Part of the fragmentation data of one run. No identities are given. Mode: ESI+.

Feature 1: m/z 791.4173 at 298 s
m/z (Th)	RelativeIntensity
86.0990	12
221.1243	11
300.1995	12
605.5469	100
606.5488	44
701.0767	13
762.8855	12
786.9075	12
789.7345	18
791.4166	16

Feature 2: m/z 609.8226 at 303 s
m/z (Th)	RelativeIntensity
105.0691	5
217.1326	6
275.0377	76
276.0425	6
277.0357	100
278.0356	14
279.0281	11
358.2347	6
402.9842	5
481.2702	5

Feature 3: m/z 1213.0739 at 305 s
m/z (Th)	RelativeIntensity
251.1225	6
275.0382	100
276.0428	15
277.0376	50
292.0643	14
294.0890	7
687.8152	6
922.0112	24
1070.8159	6
1098.3165	7

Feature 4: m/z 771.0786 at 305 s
m/z (Th)	RelativeIntensity
120.0863	11
152.0591	10
168.0472	9
386.1778	9
476.9452	9
540.6228	9
627.5225	10
659.3359	10
769.5460	10
771.0731	100

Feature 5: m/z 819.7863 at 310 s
m/z (Th)	RelativeIntensity
557.3201	100
558.3230	30
628.3651	41
636.8580	20
681.3347	27
737.8856	21
752.4345	50
756.4149	32
794.9298	25
819.7850	27

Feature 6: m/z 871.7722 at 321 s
m/z (Th)	RelativeIntensity
143.1214	6
260.1093	13
267.1331	5
345.1935	28
373.1863	13
382.2036	7
517.3187	5
602.7045	5
866.4447	6
871.7680	100

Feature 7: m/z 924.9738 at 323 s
m/z (Th)	RelativeIntensity
253.1184	13
453.2328	6
816.4244	5
816.9191	7
864.4919	6
868.9541	5
913.9875	8
922.0129	100
923.0176	20
924.9785	13

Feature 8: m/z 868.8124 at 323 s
m/z (Th)	RelativeIntensity
203.0838	30
260.1067	39
345.1961	93
373.1930	100
428.2321	28
476.2206	22
704.3853	31
813.7604	21
865.4602	41
867.1208	25

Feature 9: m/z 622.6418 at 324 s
m/z (Th)	RelativeIntensity
188.1007	100
235.1404	46
463.2040	55
510.9229	50
549.4821	58
549.9373	86
550.2623	85
602.9894	47
615.6428	81
615.9650	47

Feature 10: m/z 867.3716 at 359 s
m/z (Th)	RelativeIntensity
147.1281	4
437.1954	9
453.1622	100
454.1692	21
455.1674	11
603.5260	5
605.5432	5

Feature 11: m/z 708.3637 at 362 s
m/z (Th)	RelativeIntensity
120.0836	18
121.1040	12
177.9990	22
224.1377	13
277.0405	11
286.2709	11
437.1897	100
438.1927	18
528.0823	11
537.3585	17

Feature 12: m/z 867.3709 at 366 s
m/z (Th)	RelativeIntensity
453.1661	100
454.1696	22
455.1687	13
605.5465	5

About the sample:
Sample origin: Homo sapiens
Acquired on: maXis
Study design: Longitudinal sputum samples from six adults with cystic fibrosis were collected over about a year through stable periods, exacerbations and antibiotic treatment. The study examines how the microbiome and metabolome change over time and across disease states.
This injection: clinical group: cystic fibrosis; extract: ethyl acetate and methanol; material: sputum; method: Bruker maXis Impact II, C18 reversed-phase LC-MS/MS
Study: Longitudinal CF Sputum Samples
Keywords: Cystic Fibrosis
Repository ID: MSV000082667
